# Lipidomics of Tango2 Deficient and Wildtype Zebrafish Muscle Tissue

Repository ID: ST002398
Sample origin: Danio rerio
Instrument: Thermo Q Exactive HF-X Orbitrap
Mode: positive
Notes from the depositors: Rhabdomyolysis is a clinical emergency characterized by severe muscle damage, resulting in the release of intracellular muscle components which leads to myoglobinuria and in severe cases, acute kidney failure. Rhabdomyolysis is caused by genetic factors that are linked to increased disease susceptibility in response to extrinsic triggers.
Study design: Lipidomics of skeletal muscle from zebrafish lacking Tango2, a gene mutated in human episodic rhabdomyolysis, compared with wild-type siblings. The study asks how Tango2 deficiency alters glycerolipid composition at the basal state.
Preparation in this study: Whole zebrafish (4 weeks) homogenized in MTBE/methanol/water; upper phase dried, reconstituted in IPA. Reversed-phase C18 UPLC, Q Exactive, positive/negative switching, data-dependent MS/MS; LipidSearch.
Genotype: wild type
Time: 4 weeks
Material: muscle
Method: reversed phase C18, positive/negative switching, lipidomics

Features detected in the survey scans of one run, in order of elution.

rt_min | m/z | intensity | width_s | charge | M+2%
15.65 | 1765.6184 | 7.7e7 | 8 | 1 | 71
15.65 | 1791.6336 | 4.4e7 | 7 | 1 | 77
15.65 | 869.7974 | 1.2e7 | 9 | 1 | -
15.65 | 1817.6508 | 1.1e7 | 8 | 1 | 79
15.65 | 1770.5722 | 6.1e6 | 9 | 1 | 77
15.68 | 1739.6041 | 6.9e7 | 7 | 1 | 82
15.68 | 861.7912 | 3.2e7 | 7 | - | -
15.68 | 1729.6004 | 9.8e6 | 11 | 1 | -
15.70 | 899.7461 | 2.4e7 | 11 | 1 | 34
15.70 | 1744.5567 | 8.6e6 | 7 | 1 | 66
15.70 | 843.7809 | 6.1e6 | 12 | 1 | -
15.72 | 1713.5871 | 4.7e7 | 7 | 1 | 69
15.72 | 1687.5699 | 1.3e7 | 5 | 1 | -
15.72 | 873.7306 | 8.3e6 | 5 | 1 | -
15.72 | 1811.5344 | 6.8e6 | 5 | - | -
15.72 | 554.5140 | 6.6e6 | 9 | - | -
15.72 | 1737.5900 | 4.6e6 | 13 | - | -
15.74 | 683.5972 | 4.3e7 | 15 | 1 | -
15.74 | 857.7580 | 4.0e7 | 8 | 1 | -
15.76 | 655.5657 | 2.1e7 | 12 | - | -
15.76 | 1058.9106 | 1.5e7 | 15 | 1 | -
15.76 | 1753.6171 | 1.2e7 | 9 | 1 | 96
15.76 | 1727.6024 | 1.0e7 | 7 | 1 | -
15.76 | 1015.8659 | 9.4e6 | 12 | 1 | -
15.76 | 1702.5799 | 5.6e6 | 8 | 1 | -
15.76 | 1844.6657 | 5.0e6 | 13 | - | -
15.79 | 961.8201 | 6.2e7 | 8 | 1 | -
15.79 | 989.8518 | 4.1e7 | 8 | 1 | -
15.79 | 977.7930 | 1.6e7 | 9 | 1 | 34
15.79 | 1779.6332 | 9.0e6 | 9 | 1 | 87
15.79 | 733.6118 | 8.6e6 | 11 | 1 | -
15.79 | 813.6552 | 5.9e6 | 15 | 1 | -
15.79 | 545.4569 | 4.4e6 | 19 | - | -
15.79 | 1037.8502 | 4.3e6 | 11 | - | -
15.81 | 913.8219 | 6.5e7 | 9 | - | -
15.81 | 935.8044 | 4.8e7 | 20 | 1 | -
15.81 | 1011.8371 | 2.6e7 | 8 | 1 | 36
15.81 | 649.5201 | 1.8e7 | 8 | 1 | -
15.81 | 1769.6355 | 1.0e7 | 19 | - | -
15.81 | 705.5831 | 9.9e6 | 7 | 1 | -
15.81 | 951.7765 | 9.9e6 | 9 | 1 | -
15.81 | 679.5649 | 7.0e6 | 9 | - | -
15.81 | 1012.8984 | 6.5e6 | 12 | - | -
15.81 | 1805.6483 | 6.1e6 | 24 | 1 | 88
15.81 | 1782.6384 | 4.5e6 | 25 | 1 | -
15.81 | 1143.9068 | 4.3e6 | 9 | - | -
15.81 | 1717.6011 | 4.2e6 | 9 | - | -
15.81 | 1757.6240 | 4.2e6 | 12 | - | -
15.83 | 965.8523 | 3.4e7 | 21 | - | -
15.83 | 707.5982 | 3.1e7 | 7 | 1 | 27
15.83 | 623.5042 | 1.9e7 | 21 | 1 | -
15.83 | 985.8198 | 1.4e7 | 8 | 1 | -
15.83 | 880.7464 | 1.1e7 | 16 | - | -
15.83 | 986.8817 | 9.3e6 | 11 | - | -
15.83 | 596.5605 | 7.0e6 | 12 | - | -
15.83 | 1027.8113 | 6.1e6 | 5 | - | -
15.83 | 1003.8072 | 5.2e6 | 13 | - | -
15.83 | 397.3676 | 4.8e6 | 5 | - | -
15.83 | 1831.6640 | 4.8e6 | 8 | 1 | 93
15.83 | 832.7395 | 4.5e6 | 100 | - | -
15.85 | 589.5195 | 4.4e7 | 23 | - | -
15.85 | 563.5403 | 2.3e7 | 8 | 1 | -
15.85 | 987.8343 | 1.8e7 | 17 | 1 | -
15.85 | 836.8089 | 1.0e7 | 7 | - | -
15.85 | 562.4917 | 7.7e6 | 17 | - | -
15.85 | 699.6283 | 5.7e6 | 20 | - | -
15.85 | 735.6287 | 5.5e6 | 15 | - | -
15.85 | 736.6314 | 4.2e6 | 8 | - | -
15.88 | 1752.6075 | 4.6e6 | 9 | - | -
15.88 | 1092.8900 | 4.6e6 | 15 | - | -
15.90 | 897.7864 | 8.7e7 | 13 | - | -
15.90 | 950.8217 | 4.4e7 | 15 | 1 | -
15.90 | 913.7628 | 3.0e7 | 12 | 1 | 14
15.90 | 855.7444 | 1.7e7 | 20 | - | -
15.90 | 537.5235 | 1.6e7 | 7 | 1 | -
15.90 | 948.8640 | 1.6e7 | 9 | 1 | -
15.90 | 907.7718 | 1.3e7 | 13 | - | -
15.90 | 905.7575 | 8.7e6 | 13 | - | -
15.90 | 589.5557 | 8.0e6 | 12 | - | -
15.90 | 1820.6635 | 7.0e6 | 15 | - | -
15.90 | 1773.5925 | 5.9e6 | 15 | 1 | -
15.90 | 592.5739 | 5.6e6 | 15 | - | -
15.90 | 963.9086 | 5.1e6 | 17 | - | -
15.90 | 973.8182 | 4.5e6 | 12 | 1 | -
15.90 | 561.5244 | 4.4e6 | 9 | - | -
15.90 | 521.4573 | 4.2e6 | 24 | - | -
15.92 | 949.8195 | 4.5e7 | 13 | - | -
15.92 | 871.7698 | 3.9e7 | 13 | - | -
15.92 | 587.5039 | 3.6e7 | 13 | 1 | -
15.92 | 561.4885 | 1.9e7 | 17 | - | -
15.92 | 565.5545 | 1.6e7 | 7 | - | -
15.92 | 887.7466 | 8.3e6 | 12 | 1 | -
15.92 | 559.4722 | 6.8e6 | 19 | - | -
15.92 | 695.5968 | 5.6e6 | 7 | - | -
15.92 | 870.8320 | 5.3e6 | 11 | - | -
15.92 | 637.5187 | 5.2e6 | 16 | 1 | -
15.94 | 617.5507 | 7.6e7 | 16 | 1 | -
15.94 | 997.8980 | 6.5e7 | 17 | - | -
15.94 | 673.6128 | 6.3e7 | 9 | 1 | -
15.94 | 923.8036 | 6.0e7 | 12 | 1 | -
15.94 | 881.7600 | 2.2e7 | 20 | - | -
15.94 | 939.7786 | 1.7e7 | 12 | 1 | -
15.94 | 965.7944 | 1.5e7 | 12 | 1 | 28
15.94 | 974.8801 | 1.3e7 | 9 | 1 | -
15.94 | 697.6135 | 1.0e7 | 9 | 1 | -
15.94 | 853.7294 | 9.4e6 | 17 | 1 | -
15.94 | 862.8256 | 5.9e6 | 11 | 1 | -
15.94 | 1883.5572 | 4.3e6 | 5 | 1 | -
15.96 | 953.8520 | 3.2e7 | 9 | - | -
15.96 | 975.8349 | 2.8e7 | 9 | 1 | -
15.96 | 1148.9797 | 7.1e6 | 8 | 1 | -
15.96 | 946.7847 | 5.3e6 | 25 | 1 | -
15.96 | 596.4763 | 4.8e6 | 19 | - | -
15.96 | 1002.8488 | 4.4e6 | 21 | - | -
15.96 | 829.7254 | 4.2e6 | 17 | - | -
15.99 | 675.6288 | 7.1e7 | 9 | 1 | -
15.99 | 991.8093 | 8.1e6 | 9 | 1 | -
15.99 | 878.7323 | 7.3e6 | 114 | - | -
15.99 | 613.5184 | 5.9e6 | 25 | 1 | -
15.99 | 1122.9648 | 5.5e6 | 9 | 1 | -
15.99 | 1026.9106 | 5.1e6 | 5 | - | -
15.99 | 810.7532 | 4.9e6 | 47 | - | -
16.01 | 671.5978 | 6.9e7 | 9 | 1 | -
16.01 | 894.7559 | 3.5e7 | 104 | - | -
16.01 | 882.7617 | 2.3e7 | 40 | - | -
16.01 | 1046.9111 | 1.9e7 | 13 | 1 | -
16.01 | 879.7460 | 1.5e7 | 16 | - | -
16.01 | 806.5707 | 1.5e7 | 21 | 1 | 28
16.01 | 1003.8666 | 1.4e7 | 9 | 1 | 52
16.01 | 760.5860 | 1.4e7 | 20 | 1 | -
16.01 | 920.7719 | 1.2e7 | 25 | - | -
16.01 | 1025.8507 | 1.1e7 | 8 | 1 | 34
16.01 | 644.5703 | 9.2e6 | 12 | - | -
16.01 | 893.7453 | 9.1e6 | 83 | - | -
16.01 | 948.8771 | 9.0e6 | 5 | - | -
16.01 | 866.7256 | 8.9e6 | 4 | - | -
16.01 | 890.7255 | 8.6e6 | 71 | 1 | -
16.01 | 626.5233 | 7.5e6 | 20 | - | -
16.01 | 842.7251 | 7.2e6 | 98 | 1 | -
16.01 | 758.5703 | 7.1e6 | 21 | - | -
16.01 | 1000.8961 | 6.4e6 | 15 | - | -
16.01 | 786.6011 | 5.3e6 | 94 | - | -
16.01 | 852.7163 | 4.5e6 | 109 | - | -
16.01 | 784.5844 | 4.5e6 | 16 | - | -
16.01 | 788.6156 | 4.4e6 | 94 | - | -
16.03 | 649.6130 | 9.5e7 | 13 | 1 | 12
16.03 | 977.8493 | 2.2e7 | 13 | - | -
16.03 | 721.6125 | 1.6e7 | 8 | 1 | -
16.03 | 999.8374 | 1.4e7 | 11 | 1 | 48
16.03 | 1808.6618 | 5.2e6 | 21 | - | -
16.03 | 693.5821 | 5.1e6 | 5 | - | -
16.03 | 1015.8125 | 4.7e6 | 11 | - | -
16.05 | 687.6283 | 8.9e7 | 17 | 1 | -
16.05 | 632.5696 | 7.9e7 | 11 | - | -
16.05 | 915.8381 | 2.4e7 | 8 | - | -
16.05 | 988.8952 | 1.8e7 | 15 | 1 | -
16.05 | 1873.7157 | 5.0e6 | 9 | 1 | -
16.08 | 963.8350 | 6.0e7 | 19 | 1 | -
16.08 | 953.7944 | 3.6e7 | 12 | 1 | 23
16.08 | 1847.7005 | 1.2e7 | 9 | 1 | 95
16.08 | 922.8508 | 1.1e7 | 5 | - | -
16.08 | 976.9237 | 5.2e6 | 9 | - | -
16.08 | 1836.6878 | 4.3e6 | 12 | 1 | -
16.10 | 927.7777 | 3.8e7 | 8 | 1 | 24
16.10 | 962.8816 | 2.5e7 | 11 | 1 | -
16.10 | 895.8300 | 2.3e7 | 5 | 1 | 30
16.10 | 979.8099 | 1.8e7 | 19 | 1 | -
16.10 | 1821.6807 | 1.7e7 | 8 | 1 | 79
16.10 | 1800.6177 | 8.5e6 | 7 | 1 | 70
16.10 | 1810.6696 | 6.0e6 | 11 | 1 | -
16.10 | 1853.6556 | 5.7e6 | 7 | - | -
16.10 | 1826.6421 | 5.5e6 | 8 | 1 | 105
16.10 | 990.9443 | 4.4e6 | 7 | 1 | -
16.12 | 1795.6641 | 2.0e7 | 8 | 1 | 83
16.12 | 712.6332 | 7.7e6 | 17 | - | -
16.12 | 1784.6512 | 5.7e6 | 8 | 1 | 88
16.12 | 1774.6046 | 5.1e6 | 5 | 1 | 102
16.12 | 664.4578 | 4.9e6 | 102 | - | -
16.14 | 885.7890 | 6.1e7 | 7 | - | -
16.14 | 887.7925 | 2.0e7 | 31 | - | -
16.14 | 1769.6532 | 1.5e7 | 7 | 1 | 95
16.14 | 869.8158 | 1.1e7 | 7 | - | -
16.14 | 369.3518 | 1.0e7 | 9 | 1 | -
16.14 | 937.8692 | 5.9e6 | 13 | - | -
16.16 | 815.6711 | 1.7e7 | 16 | 1 | 27
16.16 | 901.7621 | 1.5e7 | 7 | 1 | -
16.16 | 533.4149 | 4.2e6 | 13 | - | -
16.19 | 1060.9284 | 5.3e7 | 11 | 1 | -
16.19 | 715.6591 | 1.6e7 | 15 | 1 | -
16.19 | 711.6285 | 1.5e7 | 17 | - | -
16.19 | 733.6124 | 5.8e6 | 8 | - | -
16.19 | 790.6571 | 5.0e6 | 16 | - | -
16.21 | 967.8692 | 4.2e7 | 9 | - | -
16.21 | 1191.1221 | 3.8e7 | 9 | 1 | 40
16.21 | 989.8490 | 3.6e7 | 8 | 1 | -
16.21 | 889.8211 | 3.1e7 | 12 | - | -
16.21 | 1017.8824 | 1.6e7 | 9 | 1 | -
16.21 | 1005.8208 | 1.0e7 | 8 | 1 | 42
16.21 | 1094.9054 | 8.3e6 | 19 | 1 | -
16.21 | 1040.9218 | 7.8e6 | 8 | 1 | -
